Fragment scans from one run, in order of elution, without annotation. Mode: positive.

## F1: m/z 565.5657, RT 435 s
strong (>30%): 282.2663 310.2992
medium (5-30%): 327.3263 311.3021 283.2687 299.2943 281.2826 309.3158 328.3300 284.2784 565.5639
weak (<5%): 300.2973

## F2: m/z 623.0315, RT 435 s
strong (>30%): 540.0038 623.0317 477.9860 558.0154
medium (5-30%): 475.9890 393.9630 455.9831 413.9716 415.9663 331.9442 351.9519 541.0060 289.9314 457.9785

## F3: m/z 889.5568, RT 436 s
strong (>30%): 889.5567 887.5734
medium (5-30%): 645.3434

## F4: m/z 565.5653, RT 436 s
strong (>30%): 282.2671 310.2997
medium (5-30%): 311.3027 283.2710 299.2934 281.2820 327.3263 309.3149 328.3295 284.2823
weak (<5%): 300.2967 565.5638

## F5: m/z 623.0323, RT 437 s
strong (>30%): 540.0046 623.0323 477.9861 558.0147
medium (5-30%): 393.9635 475.9890 455.9840 415.9676 413.9713 331.9453 351.9516 541.0073 289.9308 457.9798

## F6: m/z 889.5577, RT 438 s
strong (>30%): 889.5577 887.5731
medium (5-30%): 645.3513
weak (<5%): 803.4791

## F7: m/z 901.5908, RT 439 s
strong (>30%): 901.5907
medium (5-30%): 645.3481
weak (<5%): 646.3463 659.3646 299.2449 538.4886 313.2651 660.3597 539.4960 631.3338 717.1899 899.5758

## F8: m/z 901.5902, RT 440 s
strong (>30%): 901.5900
medium (5-30%): 645.3442
weak (<5%): 659.3633 646.3476 299.2450 660.3607 313.2612 538.4883 314.2645 673.3745 365.1000 631.3323 537.4880

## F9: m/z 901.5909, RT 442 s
strong (>30%): 901.5901
medium (5-30%): 645.3457
weak (<5%): 659.3615 646.3457 313.2608 538.4936 300.2579 660.3514 299.2496 647.3554

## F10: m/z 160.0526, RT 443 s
strong (>30%): 130.0385 160.0520 132.0552 143.0479
medium (5-30%): 131.0438 115.0245 117.0301 120.0303 142.0379 118.0416 144.0505

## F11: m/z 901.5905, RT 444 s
strong (>30%): 901.5902
medium (5-30%): 645.3464
weak (<5%): 659.3620 646.3456 660.3621 313.2665 538.4871 299.2452 647.3535

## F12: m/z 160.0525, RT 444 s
strong (>30%): 130.0388 160.0529
medium (5-30%): 143.0482 132.0544 115.0255 117.0283 131.0424 142.0403 133.0567 105.0406 91.0228 103.0247 129.0310
weak (<5%): 140.0202

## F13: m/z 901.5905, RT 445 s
strong (>30%): 901.5916
medium (5-30%): 645.3483 659.3588
weak (<5%): 646.3502 299.2482 314.2621 817.4926 538.4936 647.3582 413.2918 660.3644 313.2682 661.3765 300.2455

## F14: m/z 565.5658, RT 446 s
strong (>30%): 282.2672 310.3008
medium (5-30%): 283.2689 311.3016 299.2933 327.3279 281.2810 309.3151 312.3144 565.5668 300.2989 284.2819

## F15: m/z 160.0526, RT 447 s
strong (>30%): 130.0391 115.0259
medium (5-30%): 143.0488 160.0530 132.0540 131.0422 117.0267 91.0223
weak (<5%): 133.0592

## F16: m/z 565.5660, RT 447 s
strong (>30%): 310.2993 282.2673
medium (5-30%): 283.2694 327.3290 311.3000 299.2937 281.2820 309.3152 565.5695
weak (<5%): 284.2798 328.3308 299.2440

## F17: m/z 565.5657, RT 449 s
strong (>30%): 310.2994 282.2661
medium (5-30%): 311.3008 309.3157 283.2685 327.3262 299.2928 327.2775 299.2462 281.2805 328.3328 300.2955 551.5031
weak (<5%): 565.5630

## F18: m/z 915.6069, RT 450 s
strong (>30%): 915.6072
medium (5-30%): 645.3470
weak (<5%): 673.3744 674.3802 646.3519 299.2460 552.5081 328.2820 300.2467 327.2797 553.5021 365.1001 913.6058

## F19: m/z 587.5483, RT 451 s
strong (>30%): 587.5480
weak (<5%): 558.0174 437.1922 475.9903 585.4486

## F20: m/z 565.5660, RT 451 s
strong (>30%): 310.2993 282.2660 299.2467 327.2790
medium (5-30%): 311.3028 283.2693 299.2941 551.4984 281.2829 327.3294 309.3128 328.2819 565.5677 284.2799

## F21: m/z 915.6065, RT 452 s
strong (>30%): 915.6063
medium (5-30%): 645.3477
weak (<5%): 673.3790 646.3510 552.5076 299.2462 674.3788 327.2759 328.2808 647.3464

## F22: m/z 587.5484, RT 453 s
strong (>30%): 587.5474
weak (<5%): 558.0135 586.0446

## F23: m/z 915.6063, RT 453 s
strong (>30%): 915.6070
medium (5-30%): 645.3458
weak (<5%): 673.3804 646.3482 674.3769 299.2471 328.2839 327.2795 300.2479 647.3624

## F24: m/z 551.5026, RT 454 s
strong (>30%): 551.4965 95.0540 109.0725
medium (5-30%): 81.0359 123.0916 229.1320 83.0508 137.1057 313.2674 225.0468 283.2531 211.0764

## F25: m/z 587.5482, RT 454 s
strong (>30%): 587.5472
medium (5-30%): 558.0164
weak (<5%): 584.2683 437.1845

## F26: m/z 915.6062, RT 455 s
strong (>30%): 915.6054
medium (5-30%): 645.3474
weak (<5%): 646.3464 673.3690 299.2490 674.3787 327.2792 300.2480 328.2854 647.3565 857.2081

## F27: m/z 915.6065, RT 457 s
strong (>30%): 915.6064
medium (5-30%): 645.3433
weak (<5%): 646.3458 673.3765 552.5026 674.3813 328.2847 327.2781 145.0243 300.2493 855.2117 551.4989 299.2454 553.5012

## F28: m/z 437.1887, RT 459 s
strong (>30%): 437.1873
medium (5-30%): 267.0972 435.2141

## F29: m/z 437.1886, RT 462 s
strong (>30%): 437.1887
medium (5-30%): 435.2628 435.2134 267.1024
weak (<5%): 80.9134

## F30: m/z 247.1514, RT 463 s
strong (>30%): 124.0597
medium (5-30%): 148.0623 165.0911 107.0297 125.0613 120.0532
weak (<5%): 154.0496 70.0293

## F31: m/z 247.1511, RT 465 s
strong (>30%): 124.0595
medium (5-30%): 148.0631 165.0906 107.0303 125.0616
weak (<5%): 83.0259

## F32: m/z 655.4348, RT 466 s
strong (>30%): 460.2909 655.4343 461.2941
medium (5-30%): 445.2697 446.2696
weak (<5%): 478.3074 462.2984 244.1108

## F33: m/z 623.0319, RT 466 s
strong (>30%): 540.0038 623.0317 477.9855 558.0153
medium (5-30%): 475.9904 393.9642 455.9813 413.9719 331.9429 415.9673 351.9512 353.9470 541.0060 457.9786

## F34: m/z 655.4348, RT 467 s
strong (>30%): 460.2894 655.4358 461.2910
medium (5-30%): 445.2660 244.1127 446.2652 283.2452 463.2801
weak (<5%): 462.2988 417.2361

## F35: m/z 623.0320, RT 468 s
strong (>30%): 623.0314 540.0040 477.9863 558.0153
medium (5-30%): 475.9896 393.9620 455.9817 413.9698 415.9648 331.9440 541.0070 351.9515 289.9324 457.9796

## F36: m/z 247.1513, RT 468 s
strong (>30%): 124.0596
medium (5-30%): 148.0625 165.0899 107.0303 125.0619
weak (<5%): 154.0491

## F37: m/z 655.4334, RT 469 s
strong (>30%): 460.2913 655.4355 461.2912
medium (5-30%): 445.2640 478.2984 244.1096 446.2692 417.2314 462.3040 283.2493
weak (<5%): 197.1073 196.9711

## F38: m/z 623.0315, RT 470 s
strong (>30%): 540.0034 623.0312 477.9855 558.0160
medium (5-30%): 475.9899 393.9637 455.9843 415.9667 413.9698 331.9445 541.0053 351.9511 457.9783 289.9305

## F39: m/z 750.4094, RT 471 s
strong (>30%): 709.3829 711.3806 710.3831
medium (5-30%): 712.3833
weak (<5%): 693.3577

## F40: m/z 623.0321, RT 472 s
strong (>30%): 540.0038 623.0327 477.9855
medium (5-30%): 558.0135 393.9632 475.9900 455.9830 415.9653 413.9695 331.9437 541.0079 351.9528 457.9790 287.9357

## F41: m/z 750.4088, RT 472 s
strong (>30%): 709.3829 711.3847 710.3848
medium (5-30%): 712.3847
weak (<5%): 713.3881

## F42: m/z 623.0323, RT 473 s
strong (>30%): 540.0036 623.0325 477.9851 558.0131
medium (5-30%): 475.9899 393.9622 455.9823 415.9666 413.9704 331.9449 351.9500 541.0067 289.9307 269.9245

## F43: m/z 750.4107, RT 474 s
strong (>30%): 709.3823 711.3825 710.3849
medium (5-30%): 712.3863

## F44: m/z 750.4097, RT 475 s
strong (>30%): 709.3823 711.3802 710.3858
medium (5-30%): 712.3840 713.3820

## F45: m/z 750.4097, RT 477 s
strong (>30%): 709.3821 711.3809 710.3853
medium (5-30%): 712.3853

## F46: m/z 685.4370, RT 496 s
strong (>30%): 685.4365
weak (<5%): 683.4265

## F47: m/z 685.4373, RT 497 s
strong (>30%): 685.4371

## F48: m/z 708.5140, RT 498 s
strong (>30%): 551.3259 607.3911 495.2623 663.4540 608.3936 664.4559 552.3330 496.2663
medium (5-30%): 439.1972 609.3929 497.2745 553.3351 665.4608 440.2136

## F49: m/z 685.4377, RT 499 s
strong (>30%): 685.4368

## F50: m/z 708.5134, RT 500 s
strong (>30%): 495.2636 551.3292 607.3886 663.4549 552.3337 608.3912 664.4560
medium (5-30%): 496.2677 439.1975 553.3322 665.4599 497.2671 440.1913 609.4118

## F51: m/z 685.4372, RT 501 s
strong (>30%): 685.4370

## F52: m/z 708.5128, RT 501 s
strong (>30%): 495.2628 551.3279 607.3903 663.4542 552.3321 608.3932 664.4559 496.2665
medium (5-30%): 439.1979 609.4055 665.4617 553.3312 497.2664

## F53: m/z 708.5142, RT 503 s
strong (>30%): 551.3260 607.3896 495.2646 663.4534 608.3940 664.4557 552.3302
medium (5-30%): 496.2640 439.1983 665.4600 609.3926 553.3419 440.2034 226.9342

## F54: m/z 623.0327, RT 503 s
strong (>30%): 540.0048 623.0337 477.9858 558.0154
medium (5-30%): 393.9620 475.9916 413.9711 415.9649 455.9843 331.9449 541.0041 351.9528 290.9142 289.9337

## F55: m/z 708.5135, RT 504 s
strong (>30%): 551.3270 495.2635 607.3901 663.4544 608.3946 552.3306
medium (5-30%): 664.4583 496.2668 439.1990 609.3965 553.3348 665.4641 497.2731 440.1985

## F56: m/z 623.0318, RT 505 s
strong (>30%): 623.0317 540.0033 477.9874
medium (5-30%): 475.9891 558.0160 455.9857 393.9627 413.9735 331.9428 415.9679 541.0070 351.9551 289.9321 457.9768

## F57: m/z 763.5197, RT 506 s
strong (>30%): 101.0406
medium (5-30%): 607.3853 102.0971 663.4550 551.3246 495.2641
weak (<5%): 226.9339 102.0400 439.2098

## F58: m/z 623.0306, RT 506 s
strong (>30%): 540.0038 623.0311 558.0136 477.9858
medium (5-30%): 393.9644 455.9815 475.9909 415.9685 413.9706 331.9425 541.0068 351.9512 289.9307 329.9468

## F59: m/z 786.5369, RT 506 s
strong (>30%): 124.0595 551.3264 495.2640 607.3941
medium (5-30%): 663.4552 552.3275 608.3901 122.0693 664.4579 125.0631 496.2681 105.0402 439.1995
weak (<5%): 609.4003

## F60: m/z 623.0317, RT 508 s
strong (>30%): 540.0032 623.0325 477.9865 558.0154
medium (5-30%): 475.9879 455.9841 393.9627 413.9716 331.9422 415.9674 289.9331 351.9519 541.0102 395.9600

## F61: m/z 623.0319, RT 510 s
strong (>30%): 540.0060 623.0296 477.9865
medium (5-30%): 558.0153 475.9892 455.9832 393.9653 413.9666 415.9657 331.9442 289.9303 333.9389 351.9500 541.0064

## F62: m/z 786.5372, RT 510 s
strong (>30%): 124.0595 551.3304 607.3929 495.2628 663.4519
medium (5-30%): 608.3954 664.4613 552.3314 105.0403 122.0692 496.2659 125.0599 123.0688
weak (<5%): 784.1220

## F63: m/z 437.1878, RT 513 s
strong (>30%): 437.1891
medium (5-30%): 435.2245 435.1846 71.9461 251.1110

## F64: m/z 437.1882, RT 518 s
strong (>30%): 437.1880
medium (5-30%): 209.0629 435.2283 158.9408 175.0103
weak (<5%): 435.1611 123.0131 114.0982 267.1019 435.2667 237.0935

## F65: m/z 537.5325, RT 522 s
strong (>30%): 282.2659
medium (5-30%): 283.2693 281.2805 158.9407 299.2942 90.9444 311.2830
weak (<5%): 284.2801 226.9324 256.2484

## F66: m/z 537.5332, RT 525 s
strong (>30%): 282.2665
medium (5-30%): 283.2673 281.2810 299.2952 90.9436 158.9424 256.2489 311.2805 284.2797

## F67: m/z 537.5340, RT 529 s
strong (>30%): 282.2664
medium (5-30%): 283.2686 281.2812 299.2943 158.9416 90.9446 226.9340 256.2518 311.2851
weak (<5%): 284.2816

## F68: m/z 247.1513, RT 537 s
strong (>30%): 124.0595 148.0630
medium (5-30%): 125.0623 165.0910 107.0295 83.0268

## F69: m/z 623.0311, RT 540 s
strong (>30%): 540.0056 623.0316 477.9827
medium (5-30%): 393.9641 558.0139 475.9907 455.9849 413.9698 415.9657 289.9309 331.9464 158.9405 353.9452 541.0068

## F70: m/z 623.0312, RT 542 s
strong (>30%): 540.0040 623.0311 477.9856 558.0142 393.9632 455.9831
medium (5-30%): 475.9877 413.9689 415.9677 351.9518 331.9425 541.0099 289.9297 269.9245

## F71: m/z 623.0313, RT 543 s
strong (>30%): 540.0040 623.0310
medium (5-30%): 558.0161 477.9845 455.9833 475.9903 331.9463 415.9654 393.9636 413.9713 541.0054 289.9290 351.9477 478.9832

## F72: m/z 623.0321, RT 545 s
strong (>30%): 540.0054 623.0325 477.9864 558.0172
medium (5-30%): 393.9637 413.9696 475.9937 455.9825 415.9677 331.9439 541.0020 333.9445 351.9518 395.9597

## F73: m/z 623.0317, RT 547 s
strong (>30%): 540.0042 623.0303 477.9847
medium (5-30%): 558.0151 475.9905 393.9638 455.9842 413.9712 415.9676 351.9514 331.9435 457.9814 353.9454 289.9298

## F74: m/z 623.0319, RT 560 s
strong (>30%): 540.0039 623.0311 477.9855 558.0147
medium (5-30%): 393.9641 475.9893 455.9837 413.9703 415.9655 331.9437 541.0064 351.9529 289.9314 329.9482

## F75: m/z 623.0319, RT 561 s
strong (>30%): 540.0043 623.0329 477.9861 558.0148
medium (5-30%): 393.9641 455.9831 475.9899 413.9703 415.9679 331.9443 351.9513 541.0076 289.9327 291.9274

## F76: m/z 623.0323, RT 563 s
strong (>30%): 540.0039 623.0316 477.9866 558.0151
medium (5-30%): 393.9633 475.9897 455.9810 415.9668 331.9441 413.9701 351.9520 541.0065 457.9793 289.9321

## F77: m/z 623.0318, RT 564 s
strong (>30%): 540.0039 623.0312 477.9842 558.0157
medium (5-30%): 393.9629 475.9907 455.9840 415.9670 413.9694 331.9448 351.9519 541.0056 289.9309 457.9792

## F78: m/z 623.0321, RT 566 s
strong (>30%): 540.0043 623.0320 477.9851 558.0156
medium (5-30%): 475.9898 393.9643 455.9831 413.9702 415.9655 331.9446 351.9508 541.0073 289.9309 353.9464

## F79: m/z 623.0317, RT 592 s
strong (>30%): 540.0039 623.0314 477.9855 558.0154
medium (5-30%): 475.9896 393.9643 455.9833 413.9696 415.9669 331.9442 541.0060 351.9520 289.9321 457.9788

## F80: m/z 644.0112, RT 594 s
strong (>30%): 644.0103
medium (5-30%): 622.0293 197.1065 129.0744 197.9773 336.9034 392.9464
weak (<5%): 70.0315

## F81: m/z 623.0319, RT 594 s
strong (>30%): 540.0040 623.0315 477.9854 558.0142
medium (5-30%): 475.9886 393.9641 455.9827 415.9671 413.9704 331.9437 541.0072 351.9504 457.9803 289.9310

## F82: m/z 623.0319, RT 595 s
strong (>30%): 540.0034 623.0320 477.9850 558.0154
medium (5-30%): 475.9895 393.9641 455.9828 413.9707 415.9660 331.9439 351.9508 541.0058 457.9772 289.9311

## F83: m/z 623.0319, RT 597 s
strong (>30%): 540.0038 623.0317 477.9853 558.0148
medium (5-30%): 393.9634 475.9898 455.9824 413.9703 415.9651 331.9447 351.9514 541.0070 457.9789 289.9307

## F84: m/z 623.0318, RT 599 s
strong (>30%): 540.0037 623.0316 477.9846 558.0150
medium (5-30%): 475.9892 393.9637 455.9826 413.9707 331.9437 415.9666 351.9496 541.0068 457.9796 289.9306

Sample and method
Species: Bacillus sp.
Acquired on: impact HD
Sample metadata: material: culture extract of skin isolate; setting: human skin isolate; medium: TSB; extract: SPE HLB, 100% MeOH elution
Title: Human Skin Microbiome Isolates
Accession: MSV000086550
